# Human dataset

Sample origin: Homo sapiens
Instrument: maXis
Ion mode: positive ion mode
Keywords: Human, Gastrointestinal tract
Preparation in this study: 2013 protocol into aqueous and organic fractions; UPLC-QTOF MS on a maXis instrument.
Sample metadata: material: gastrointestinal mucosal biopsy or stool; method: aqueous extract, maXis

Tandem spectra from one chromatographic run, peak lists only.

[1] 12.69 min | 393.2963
119.0833 (6), 122.0332 (6), 137.1332 (6), 149.0232 (29), 167.0337 (7), 193.0271 (6), 195.1009 (6), 210.0805 (6), 237.9602 (8), 247.8607 (8), 259.0573 (7), 281.1037 (7), 282.1678 (6), 298.0010 (7), 314.1621 (9), 328.0124 (8), 352.2517 (6), 393.2942 (100)

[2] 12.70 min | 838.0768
101.1042 (7), 106.9639 (7), 108.0870 (7), 117.0882 (11), 233.1752 (7), 331.2028 (9), 389.2465 (7), 404.7345 (8), 441.8598 (7), 498.3447 (7), 563.3697 (8), 572.6597 (8), 585.6439 (7), 652.7527 (7), 834.5945 (8), 835.5658 (9), 836.5295 (7), 838.0707 (100)

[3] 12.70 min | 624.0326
331.9515 (2), 393.9695 (4), 413.9759 (2), 455.9857 (2), 475.9916 (3), 477.9856 (6), 540.0051 (15), 541.0099 (2), 558.0169 (6), 622.0296 (100), 624.0345 (3)

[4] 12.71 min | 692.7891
161.0956 (15), 166.0949 (14), 175.0616 (14), 175.1328 (23), 196.0945 (15), 389.2386 (15), 404.2381 (15), 468.2812 (15), 510.2820 (19), 552.5304 (27), 553.5513 (19), 621.4245 (22), 655.8836 (17), 663.4487 (18), 683.2845 (16), 690.1891 (16), 690.7189 (16), 692.7944 (100)

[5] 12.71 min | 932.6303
175.1354 (12), 233.7819 (9), 261.2208 (8), 322.2278 (8), 327.0435 (8), 459.3618 (8), 491.3100 (8), 510.2551 (11), 516.5005 (8), 535.1514 (9), 654.0958 (8), 657.4135 (8), 673.4721 (12), 753.6801 (9), 837.5682 (8), 888.6307 (8), 924.5109 (8), 932.6291 (100)

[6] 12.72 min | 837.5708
117.0905 (6), 145.1333 (4), 157.1192 (6), 215.1442 (4), 233.1783 (7), 266.1750 (7), 331.2054 (6), 433.2759 (5), 491.3179 (7), 574.5114 (5), 665.4369 (4), 737.5020 (4), 834.2016 (5), 834.5507 (9), 834.8973 (5), 835.0505 (5), 835.2422 (5), 837.5712 (100)

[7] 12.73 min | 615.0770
115.0772 (14), 157.1225 (14), 197.1158 (10), 295.9874 (10), 331.2168 (13), 387.7205 (11), 389.2572 (13), 391.2296 (11), 447.2926 (11), 511.3053 (10), 563.3647 (14), 565.3554 (19), 609.9479 (12), 612.7209 (10), 613.0712 (17), 613.3322 (15), 613.4003 (17), 615.0741 (100)

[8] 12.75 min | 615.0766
117.0899 (16), 172.1113 (9), 249.1092 (10), 259.7977 (9), 284.1449 (9), 313.2006 (12), 389.2505 (9), 405.2337 (9), 409.2583 (12), 446.2801 (11), 447.2900 (14), 451.7921 (9), 562.3809 (10), 612.7352 (14), 612.9204 (15), 613.4153 (15), 613.4497 (9), 615.0758 (100)

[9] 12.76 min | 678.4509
139.0462 (8), 178.1194 (8), 264.2649 (23), 300.1794 (13), 357.2804 (20), 358.3012 (9), 391.2043 (8), 405.3493 (8), 437.8195 (9), 445.2885 (9), 488.4759 (9), 489.4821 (8), 538.5094 (9), 621.4194 (8), 629.7922 (8), 662.7209 (8), 675.4447 (9), 678.4476 (100)

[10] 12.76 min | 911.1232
117.0855 (8), 166.1179 (8), 172.9980 (9), 175.1355 (8), 189.1289 (8), 191.1294 (7), 215.1696 (8), 234.1776 (8), 244.1616 (8), 249.1689 (7), 383.3049 (8), 560.2261 (8), 618.5651 (7), 655.8885 (8), 761.0245 (7), 833.9133 (7), 909.5200 (10), 911.1153 (100)

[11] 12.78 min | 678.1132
117.0947 (20), 157.1263 (25), 194.1042 (15), 195.1453 (30), 264.2676 (16), 265.2627 (15), 272.1567 (14), 355.2550 (16), 357.2746 (23), 358.2776 (21), 373.2297 (14), 396.7426 (14), 488.4864 (16), 506.4874 (20), 507.4911 (18), 653.4180 (31), 676.1080 (22), 678.1100 (100)

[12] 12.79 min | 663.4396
131.0837 (11), 158.1212 (13), 175.1338 (16), 355.2462 (10), 390.2601 (10), 433.2855 (10), 527.3442 (14), 537.3313 (10), 549.3587 (12), 563.3623 (12), 564.8331 (10), 567.5490 (15), 622.0270 (20), 645.9414 (10), 661.4346 (20), 661.4734 (13), 661.7739 (17), 663.4381 (100)

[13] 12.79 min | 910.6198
97.0671 (6), 127.0906 (7), 172.0909 (6), 175.1327 (6), 191.1211 (8), 204.1518 (8), 219.0914 (6), 252.1212 (6), 260.2149 (7), 321.7777 (6), 419.2593 (7), 564.3413 (6), 762.9587 (8), 795.5515 (8), 812.0327 (6), 870.5915 (6), 873.5842 (6), 910.6151 (100)

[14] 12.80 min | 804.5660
117.0903 (46), 157.1048 (38), 175.1332 (49), 177.1186 (40), 186.1221 (72), 233.1701 (25), 331.2081 (34), 389.2517 (58), 445.2748 (24), 447.2870 (49), 503.3147 (30), 505.3309 (91), 563.3745 (49), 621.4162 (42), 678.4476 (27), 679.4584 (100), 737.4987 (29), 795.5376 (39)

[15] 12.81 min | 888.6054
108.0832 (7), 161.0325 (3), 175.1328 (5), 186.1232 (3), 233.1434 (3), 263.0963 (3), 282.8115 (4), 302.2104 (3), 303.1765 (4), 361.2193 (4), 419.2687 (5), 505.3226 (4), 563.3633 (5), 593.3753 (5), 790.5750 (3), 825.5507 (4), 886.6206 (5), 888.6057 (100)

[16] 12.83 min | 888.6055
137.1030 (8), 145.0806 (4), 151.1060 (4), 333.1363 (5), 359.2676 (4), 360.2151 (4), 368.2406 (5), 379.1086 (4), 495.3327 (5), 549.3264 (4), 651.4288 (5), 679.4976 (4), 781.5147 (4), 860.1545 (4), 870.0060 (4), 875.9568 (4), 881.8392 (4), 888.6080 (100)

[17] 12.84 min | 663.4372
117.0883 (15), 133.0920 (11), 154.1400 (10), 168.0448 (10), 174.0806 (10), 233.1799 (12), 389.2491 (23), 435.2624 (11), 438.2779 (10), 487.8138 (11), 494.4925 (10), 595.3640 (9), 622.0244 (29), 651.4062 (12), 661.4313 (29), 661.7670 (19), 661.9222 (10), 663.4370 (100)

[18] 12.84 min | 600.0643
102.0671 (10), 112.0959 (12), 118.9400 (11), 264.0591 (10), 331.2119 (13), 372.1118 (13), 373.2414 (11), 438.7905 (11), 448.2797 (14), 463.2725 (12), 559.2235 (11), 563.3628 (13), 597.1872 (12), 597.3671 (11), 598.0446 (18), 598.0838 (15), 598.3932 (31), 600.0668 (100)

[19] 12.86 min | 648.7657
117.0919 (8), 127.0614 (7), 175.1372 (9), 195.1203 (7), 204.1120 (7), 213.9287 (8), 214.1442 (6), 319.1649 (6), 340.1874 (6), 459.7714 (6), 460.2965 (7), 473.1865 (6), 564.3771 (7), 621.4366 (7), 623.4133 (6), 639.8762 (8), 646.7604 (10), 648.7610 (100)

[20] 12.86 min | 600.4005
108.0855 (10), 125.0828 (9), 172.1013 (9), 189.0961 (15), 195.1036 (9), 196.1029 (9), 263.1381 (10), 294.9714 (11), 317.2066 (10), 371.2369 (11), 379.7248 (10), 404.9267 (10), 424.7715 (9), 524.8700 (8), 598.0601 (11), 598.4095 (16), 598.7366 (17), 600.3997 (100)

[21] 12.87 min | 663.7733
95.0832 (9), 175.1324 (10), 195.1381 (9), 233.1737 (13), 248.1723 (9), 350.7219 (9), 437.0162 (9), 566.5428 (11), 582.8633 (11), 584.3923 (10), 622.0221 (43), 640.1200 (9), 650.6494 (9), 654.9359 (14), 658.3528 (11), 661.4303 (9), 662.1095 (11), 663.7733 (100)

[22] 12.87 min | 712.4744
137.0493 (8), 175.1302 (10), 221.1435 (10), 345.6825 (8), 414.2965 (17), 447.2845 (10), 512.2801 (9), 530.3236 (8), 560.8623 (9), 562.3857 (9), 581.0821 (11), 650.4158 (9), 670.2325 (9), 696.5828 (17), 697.5980 (9), 710.1957 (9), 710.4513 (20), 712.4710 (100)

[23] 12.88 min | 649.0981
108.0843 (15), 131.0677 (10), 172.1066 (9), 239.1436 (11), 247.8230 (9), 358.7282 (9), 387.2387 (10), 435.2531 (10), 440.2803 (10), 447.3028 (15), 468.8068 (10), 505.3338 (9), 563.3812 (13), 621.4100 (14), 646.4044 (17), 646.7610 (23), 647.4299 (15), 649.1004 (100)

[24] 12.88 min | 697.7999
117.0917 (10), 125.0905 (10), 175.1333 (12), 256.2652 (13), 264.2681 (69), 265.2699 (14), 282.2738 (14), 323.2529 (12), 339.2116 (10), 380.2407 (10), 407.2327 (11), 461.3688 (10), 520.5003 (10), 671.3201 (11), 675.4413 (12), 695.4608 (11), 695.5205 (42), 697.7957 (100)

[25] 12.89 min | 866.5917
115.0742 (7), 117.0928 (6), 157.1181 (7), 224.0415 (4), 237.1569 (5), 321.9563 (4), 327.2271 (5), 327.7529 (5), 331.2101 (4), 356.2147 (4), 386.2289 (4), 389.2479 (6), 445.7884 (5), 466.7020 (5), 532.2411 (4), 695.5197 (6), 833.5312 (5), 866.5924 (100)

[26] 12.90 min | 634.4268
302.1342 (8), 313.1995 (9), 371.2424 (10), 388.2380 (12), 391.2332 (11), 405.2511 (9), 447.2889 (10), 449.2639 (13), 461.2919 (9), 475.3015 (12), 503.2979 (8), 505.3383 (9), 519.3312 (9), 565.3394 (9), 595.3790 (9), 632.0708 (11), 632.4098 (22), 634.4214 (100)

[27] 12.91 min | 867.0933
101.0943 (4), 118.0939 (4), 175.1363 (6), 195.1563 (4), 215.1502 (4), 335.6656 (4), 396.2473 (4), 433.2616 (5), 540.6443 (5), 550.3404 (6), 563.3833 (4), 570.1860 (5), 615.8607 (5), 621.3994 (4), 622.4470 (5), 648.7522 (5), 668.4276 (4), 867.0878 (100)

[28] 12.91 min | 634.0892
108.0857 (9), 115.0695 (8), 137.1062 (5), 157.0968 (7), 166.1231 (5), 177.1176 (6), 261.1404 (5), 391.2266 (7), 394.9094 (5), 409.2433 (8), 505.3310 (6), 517.2562 (6), 597.7513 (5), 624.3980 (6), 627.0782 (5), 632.0772 (6), 632.4146 (6), 634.0883 (100)

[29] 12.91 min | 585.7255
97.1063 (24), 111.0867 (25), 136.9213 (26), 140.0266 (24), 177.1110 (23), 187.1008 (39), 203.0962 (24), 262.1222 (23), 281.0937 (26), 354.2230 (25), 380.2556 (27), 389.2440 (25), 413.9703 (28), 503.3063 (24), 558.0132 (43), 583.3781 (34), 583.7191 (46), 585.7190 (100)

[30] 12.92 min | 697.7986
223.1339 (8), 264.2645 (27), 375.2414 (10), 381.2194 (8), 481.2685 (8), 524.5099 (9), 525.5062 (9), 570.3651 (10), 582.3590 (8), 621.4246 (10), 673.1024 (8), 680.4368 (13), 681.4287 (9), 692.9114 (8), 694.5126 (17), 695.5212 (23), 695.6067 (9), 697.7978 (100)

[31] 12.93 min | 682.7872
108.0846 (30), 133.0874 (23), 157.1206 (19), 204.1604 (21), 305.1484 (22), 330.2076 (18), 375.2336 (22), 389.2448 (18), 410.2707 (20), 433.2260 (18), 437.2754 (18), 477.2851 (19), 479.2818 (21), 508.5085 (50), 509.5103 (19), 525.3546 (18), 681.1039 (34), 682.7847 (100)

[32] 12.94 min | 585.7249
137.1169 (7), 139.0299 (8), 157.0694 (7), 175.0748 (7), 175.1343 (8), 225.1080 (9), 226.1376 (9), 279.2283 (8), 282.2708 (10), 345.2202 (7), 361.2129 (8), 431.2827 (10), 448.3006 (9), 505.3123 (9), 533.3253 (7), 558.0155 (16), 559.0963 (9), 585.7250 (100)

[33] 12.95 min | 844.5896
108.0852 (17), 117.0905 (13), 137.1054 (11), 154.9936 (6), 157.0993 (12), 175.1315 (11), 233.1748 (8), 426.2906 (7), 448.2754 (11), 505.3292 (8), 621.4119 (9), 660.5914 (10), 661.6007 (6), 661.6400 (10), 679.4520 (12), 795.5674 (8), 842.6036 (10), 844.5809 (100)

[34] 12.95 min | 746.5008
137.1110 (11), 166.1252 (12), 175.1330 (11), 206.1387 (13), 296.0765 (15), 344.2077 (11), 346.2007 (11), 417.2642 (12), 440.2633 (11), 460.3008 (12), 525.6501 (14), 533.3391 (12), 605.5375 (12), 692.7883 (15), 709.7451 (11), 731.5800 (13), 743.2372 (12), 746.4918 (100)

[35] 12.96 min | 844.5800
108.0857 (5), 157.1052 (3), 157.1224 (3), 165.1037 (3), 174.1228 (3), 233.1867 (3), 273.2017 (4), 389.2480 (3), 391.0310 (3), 447.2884 (3), 448.3032 (5), 507.3594 (4), 563.3829 (3), 564.3842 (3), 659.6028 (3), 661.6234 (4), 707.4826 (3), 844.5773 (100)

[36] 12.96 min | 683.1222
108.0867 (11), 153.1088 (7), 175.1291 (8), 242.2559 (8), 429.2830 (8), 447.2910 (9), 475.3317 (8), 487.3105 (7), 508.5019 (8), 509.5074 (12), 554.3580 (9), 563.3773 (7), 639.1966 (7), 658.4241 (7), 661.7682 (7), 665.4543 (7), 681.4386 (9), 683.1192 (100)

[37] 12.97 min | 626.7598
186.1230 (21), 197.1141 (21), 380.2472 (22), 389.2487 (24), 409.2659 (50), 416.9745 (19), 417.2676 (20), 438.2878 (20), 447.2903 (23), 475.3219 (29), 542.0080 (25), 623.0271 (49), 623.8989 (21), 624.0286 (100), 624.6372 (19), 624.7324 (36), 624.7759 (20), 625.0333 (29)

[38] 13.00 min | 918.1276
115.0771 (9), 117.0906 (12), 157.1293 (6), 175.1360 (9), 186.1138 (6), 308.6971 (6), 535.3395 (6), 550.3821 (6), 563.3582 (9), 563.3903 (6), 593.4078 (7), 621.4175 (7), 758.1612 (6), 800.3692 (9), 825.5805 (7), 844.5416 (6), 916.2555 (6), 918.1252 (100)

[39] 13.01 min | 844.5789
177.1110 (3), 186.1244 (2), 233.1757 (3), 291.2167 (2), 367.2711 (2), 429.2732 (2), 447.2917 (2), 505.3378 (3), 506.3430 (2), 563.3727 (3), 619.4094 (2), 622.4153 (2), 662.6168 (2), 679.4448 (3), 737.4884 (2), 738.4925 (2), 841.5545 (3), 844.5780 (100)

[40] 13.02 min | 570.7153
108.0876 (11), 123.1224 (11), 174.0742 (12), 175.0732 (11), 189.8138 (11), 204.1234 (11), 290.1818 (10), 300.1585 (11), 310.2027 (11), 331.2090 (12), 371.2382 (12), 389.2506 (13), 406.2213 (10), 505.3376 (10), 568.3768 (11), 568.7035 (31), 569.0455 (20), 570.7126 (100)

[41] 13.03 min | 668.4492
115.0737 (6), 175.1294 (8), 215.1397 (5), 389.2457 (8), 391.2292 (7), 435.2459 (5), 447.2852 (7), 504.3203 (5), 505.3243 (8), 514.3047 (5), 540.0131 (5), 610.4081 (7), 622.0259 (16), 623.0311 (5), 624.4048 (5), 640.7425 (6), 666.4292 (6), 668.4449 (100)

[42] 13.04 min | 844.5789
115.0746 (2), 117.0910 (2), 175.1322 (4), 191.1267 (2), 233.1749 (2), 389.2506 (3), 447.2910 (3), 448.2947 (2), 505.3324 (2), 563.3679 (2), 621.4124 (4), 622.4107 (2), 679.4495 (3), 719.4810 (2), 737.4982 (2), 795.5507 (2), 842.0945 (2), 844.5798 (100)

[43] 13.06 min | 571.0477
157.1051 (11), 176.0743 (10), 231.0483 (10), 242.1972 (13), 254.1479 (10), 264.2565 (13), 290.1480 (10), 342.2315 (9), 389.2440 (11), 423.1940 (10), 429.3367 (11), 447.2888 (14), 467.3087 (9), 563.0233 (11), 568.6982 (17), 569.0412 (47), 569.3890 (9), 571.0464 (100)

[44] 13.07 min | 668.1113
116.1201 (6), 121.1029 (6), 166.0719 (6), 186.1198 (6), 355.2598 (9), 380.2498 (8), 395.2441 (6), 447.2739 (7), 505.3419 (9), 526.8326 (7), 537.3149 (6), 540.0042 (7), 555.3555 (7), 563.3208 (6), 622.0253 (31), 623.0168 (6), 665.9734 (6), 668.1114 (100)

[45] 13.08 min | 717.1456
115.0707 (10), 161.1336 (8), 177.1137 (9), 264.2641 (11), 292.6790 (8), 367.2199 (10), 449.2704 (9), 536.5331 (9), 537.3349 (9), 599.3945 (9), 659.7836 (9), 692.4557 (9), 696.5836 (9), 696.6307 (9), 714.8010 (12), 715.1411 (8), 715.4510 (10), 717.1388 (100)

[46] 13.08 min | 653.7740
108.0909 (9), 115.0876 (8), 141.1641 (7), 175.1342 (7), 233.1702 (9), 247.0374 (6), 275.1363 (8), 275.1990 (8), 303.1741 (9), 321.2069 (6), 371.2365 (12), 389.2440 (11), 447.2888 (8), 533.8633 (8), 650.4231 (7), 651.7844 (8), 652.1015 (12), 653.7660 (100)

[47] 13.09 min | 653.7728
115.0791 (7), 117.0920 (13), 157.1245 (7), 175.1301 (8), 194.1209 (5), 233.1719 (10), 273.1658 (6), 301.2149 (6), 333.1933 (6), 389.2443 (7), 460.8050 (5), 467.8251 (5), 506.3344 (9), 620.3884 (5), 642.4013 (6), 649.1479 (6), 650.4611 (5), 653.7681 (100)

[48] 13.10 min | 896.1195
165.0987 (3), 175.1344 (3), 186.1255 (4), 215.1473 (4), 233.1755 (3), 237.1597 (7), 313.1901 (3), 403.1227 (3), 445.2552 (4), 607.3977 (4), 785.5413 (4), 788.2936 (4), 854.6038 (3), 866.4525 (4), 887.7653 (4), 892.6009 (4), 894.6036 (5), 896.1148 (100)

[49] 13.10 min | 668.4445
160.9745 (6), 215.1473 (5), 267.8272 (5), 355.2577 (7), 389.2448 (6), 409.2677 (7), 446.2791 (7), 447.2836 (8), 505.3243 (8), 588.2285 (5), 619.4202 (6), 622.0270 (14), 622.4373 (5), 623.3774 (7), 637.9097 (7), 662.6445 (6), 665.6064 (5), 668.4435 (100)

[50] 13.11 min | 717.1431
305.1539 (7), 331.2118 (9), 344.2152 (7), 417.3192 (7), 425.2682 (9), 440.1424 (7), 440.7605 (7), 447.2833 (7), 487.3372 (7), 513.3801 (8), 519.3134 (7), 536.5279 (8), 563.3693 (12), 594.4426 (7), 654.1063 (9), 655.7820 (8), 696.5791 (7), 717.1406 (100)

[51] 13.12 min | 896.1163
117.0938 (4), 141.1641 (3), 153.1090 (3), 179.1164 (3), 186.1057 (3), 250.1471 (3), 273.1836 (4), 289.1319 (3), 406.2496 (3), 447.2872 (4), 505.3439 (6), 621.4116 (4), 686.6964 (3), 840.5406 (4), 859.5770 (4), 893.6008 (4), 894.1116 (4), 896.1151 (100)

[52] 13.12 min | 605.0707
203.1069 (7), 313.1954 (7), 315.0519 (7), 334.2340 (8), 351.2459 (11), 402.2801 (9), 433.2935 (8), 445.2911 (8), 452.2875 (7), 491.3179 (7), 505.3425 (10), 547.3767 (7), 575.3685 (7), 602.7333 (8), 603.0782 (10), 603.2480 (7), 603.4110 (20), 605.0694 (100)

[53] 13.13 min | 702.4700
131.0382 (5), 133.0874 (8), 175.1354 (9), 191.0773 (5), 302.1414 (7), 375.2320 (5), 389.2509 (10), 410.2634 (5), 468.8028 (8), 495.8114 (5), 551.3346 (6), 624.8827 (5), 697.0093 (6), 700.4820 (6), 700.5386 (7), 700.8408 (5), 700.9581 (8), 702.4689 (100)

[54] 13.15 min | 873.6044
115.0758 (4), 117.0898 (9), 136.0587 (3), 175.1301 (13), 177.1217 (3), 197.1412 (3), 216.1411 (3), 331.7177 (3), 387.6700 (3), 509.8465 (3), 522.3279 (3), 559.0073 (3), 737.4865 (3), 738.5206 (3), 739.5125 (3), 862.6023 (3), 870.5994 (3), 873.6009 (100)

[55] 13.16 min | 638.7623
117.0921 (9), 173.0715 (7), 175.1337 (8), 232.1145 (7), 233.1755 (12), 294.2396 (12), 295.2520 (6), 310.1924 (6), 345.7161 (7), 370.2294 (8), 389.2431 (7), 447.2880 (6), 463.2856 (7), 521.3223 (7), 603.4094 (7), 636.7507 (13), 637.0934 (9), 638.7606 (100)

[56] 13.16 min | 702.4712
117.0894 (11), 133.0887 (6), 157.1298 (7), 186.1212 (9), 195.0023 (7), 233.1740 (7), 283.1732 (7), 319.1727 (8), 421.2412 (7), 449.2693 (6), 549.3654 (6), 664.5314 (7), 699.4962 (8), 700.1281 (7), 700.4686 (9), 700.7228 (9), 700.8020 (6), 702.4666 (100)

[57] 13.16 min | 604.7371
115.0729 (10), 132.1043 (10), 175.1308 (13), 200.0749 (10), 221.0578 (12), 271.1888 (10), 319.6716 (11), 347.1763 (13), 351.2144 (10), 365.1881 (10), 429.2770 (11), 431.2719 (18), 464.2207 (10), 568.6667 (12), 602.5300 (13), 602.7251 (22), 603.0746 (23), 604.7385 (100)

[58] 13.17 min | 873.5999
115.0774 (3), 117.0903 (5), 124.0888 (2), 175.1307 (4), 207.1459 (2), 233.1743 (3), 331.2010 (3), 464.2851 (4), 480.8109 (2), 506.3403 (3), 563.3781 (4), 621.4163 (3), 657.3530 (2), 680.4554 (3), 681.4655 (3), 853.5885 (3), 869.5931 (3), 873.6008 (100)

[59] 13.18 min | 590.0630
108.0847 (7), 166.1258 (15), 175.1329 (10), 186.1223 (7), 203.1122 (22), 215.1270 (7), 231.0895 (8), 405.2157 (7), 438.2824 (9), 448.2909 (10), 467.8108 (7), 505.3353 (9), 563.3810 (19), 587.1385 (7), 588.0623 (24), 588.3835 (16), 588.4517 (8), 590.0602 (100)

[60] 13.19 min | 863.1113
117.0924 (49), 157.1013 (45), 157.1208 (46), 175.1309 (28), 331.2068 (41), 389.2503 (69), 447.2890 (100), 505.3333 (73), 563.3755 (40), 564.3807 (35), 621.4193 (62), 622.4188 (34), 679.4641 (43), 680.4627 (35), 737.4982 (58), 738.4930 (28), 795.5464 (37), 860.6046 (30)

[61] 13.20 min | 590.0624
157.1269 (6), 168.0604 (4), 175.1348 (5), 232.1231 (5), 351.7330 (4), 371.2317 (5), 380.2457 (6), 389.2502 (6), 390.2502 (4), 405.2107 (6), 429.2834 (6), 447.2838 (6), 505.3183 (6), 564.3750 (6), 587.8763 (5), 588.0518 (13), 588.3955 (11), 590.0618 (100)

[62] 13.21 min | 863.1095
117.0920 (93), 175.1323 (61), 177.1152 (46), 186.1215 (92), 215.1428 (37), 233.1701 (56), 389.2518 (85), 447.2910 (71), 505.3349 (100), 561.3532 (45), 563.3705 (79), 564.3762 (38), 621.4189 (75), 679.4608 (95), 680.4502 (38), 737.5002 (68), 795.5430 (80), 853.5932 (55)

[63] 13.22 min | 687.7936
108.0884 (7), 117.0850 (6), 175.1321 (6), 233.1740 (5), 371.2384 (5), 388.2344 (6), 389.2468 (6), 405.2415 (5), 410.2502 (9), 447.2889 (8), 491.3015 (5), 496.3208 (6), 603.4011 (6), 631.7820 (6), 679.4569 (6), 685.4526 (9), 685.7832 (7), 687.7890 (100)

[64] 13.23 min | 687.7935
175.1292 (5), 233.1717 (6), 337.2500 (5), 389.2473 (8), 409.2637 (6), 435.3039 (6), 447.2884 (7), 467.3013 (7), 468.2900 (5), 487.3217 (5), 505.3254 (6), 565.3348 (6), 607.4128 (6), 621.4360 (6), 685.4619 (7), 686.1225 (5), 686.1908 (6), 687.7956 (100)

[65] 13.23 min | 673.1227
115.0728 (10), 117.0914 (18), 175.1337 (12), 195.1303 (11), 202.0219 (13), 215.1579 (18), 247.1633 (11), 299.2469 (10), 355.2589 (12), 357.2771 (28), 389.2507 (10), 447.3000 (15), 563.3736 (13), 608.4094 (12), 651.4247 (10), 653.4523 (10), 670.7763 (11), 673.1177 (100)

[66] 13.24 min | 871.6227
117.0971 (68), 233.1723 (89), 389.2477 (71), 390.2563 (61), 429.2824 (69), 448.3033 (69), 503.3225 (52), 505.3344 (96), 563.3712 (100), 564.3843 (51), 617.3384 (58), 621.4152 (70), 679.4626 (80), 680.4473 (52), 737.5050 (64), 853.5853 (94), 867.5975 (50), 868.8323 (55)

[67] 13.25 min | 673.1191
117.0921 (8), 133.0875 (5), 175.1314 (6), 177.1137 (5), 211.1485 (7), 299.2519 (4), 331.2066 (5), 355.2658 (5), 356.2779 (6), 357.2765 (13), 405.2492 (6), 419.2635 (5), 447.2914 (5), 505.3225 (11), 669.4448 (5), 670.4484 (5), 670.4823 (5), 673.1176 (100)

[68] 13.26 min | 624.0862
393.9666 (4), 413.9739 (2), 455.9884 (2), 475.9916 (3), 477.9876 (6), 540.0048 (14), 558.0157 (5), 622.0287 (100), 624.0847 (4)

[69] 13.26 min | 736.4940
117.0894 (9), 185.1433 (7), 203.1295 (7), 255.1495 (9), 313.1965 (9), 371.2639 (7), 408.2505 (6), 447.2909 (10), 490.2986 (7), 505.3282 (11), 525.3515 (7), 621.4211 (9), 679.4572 (8), 722.9715 (9), 733.0226 (7), 733.7243 (6), 734.5152 (8), 736.4926 (100)

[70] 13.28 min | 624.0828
393.9705 (4), 413.9754 (2), 415.9708 (2), 455.9850 (3), 475.9929 (4), 477.9910 (5), 540.0059 (14), 541.0079 (2), 558.0175 (5), 622.0281 (100), 624.0823 (6)

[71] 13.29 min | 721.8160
146.0964 (7), 204.1662 (7), 206.1359 (7), 212.1366 (6), 215.1524 (7), 284.8196 (8), 317.1997 (7), 337.1039 (10), 346.2009 (6), 497.3280 (10), 625.4277 (7), 640.3952 (6), 663.7977 (7), 719.5004 (9), 719.8042 (9), 719.9750 (7), 720.1644 (9), 721.8178 (100)

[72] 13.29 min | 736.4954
157.1243 (8), 175.0881 (5), 181.8301 (6), 191.1213 (5), 205.1142 (5), 221.1398 (7), 339.2668 (6), 373.2414 (6), 440.2858 (6), 452.2621 (5), 503.3199 (8), 561.4189 (7), 652.9006 (6), 669.4036 (6), 683.4465 (8), 688.1212 (5), 701.4585 (6), 736.4907 (100)

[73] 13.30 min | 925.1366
147.1085 (4), 157.0994 (5), 157.1194 (10), 175.1328 (10), 179.1239 (4), 195.1468 (5), 233.1756 (4), 235.1595 (4), 388.1912 (4), 477.1910 (4), 679.0880 (4), 778.0401 (5), 802.0881 (5), 879.3467 (4), 907.5541 (4), 922.6183 (4), 923.5874 (6), 925.1393 (100)

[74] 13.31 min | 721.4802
233.1778 (8), 336.2054 (7), 363.2035 (9), 403.2465 (8), 435.2523 (8), 458.8033 (8), 471.9319 (7), 496.3164 (7), 505.3286 (10), 549.3528 (8), 560.2922 (8), 679.4536 (7), 707.4774 (8), 708.1501 (7), 719.4686 (12), 719.7959 (7), 719.8473 (9), 721.4774 (100)
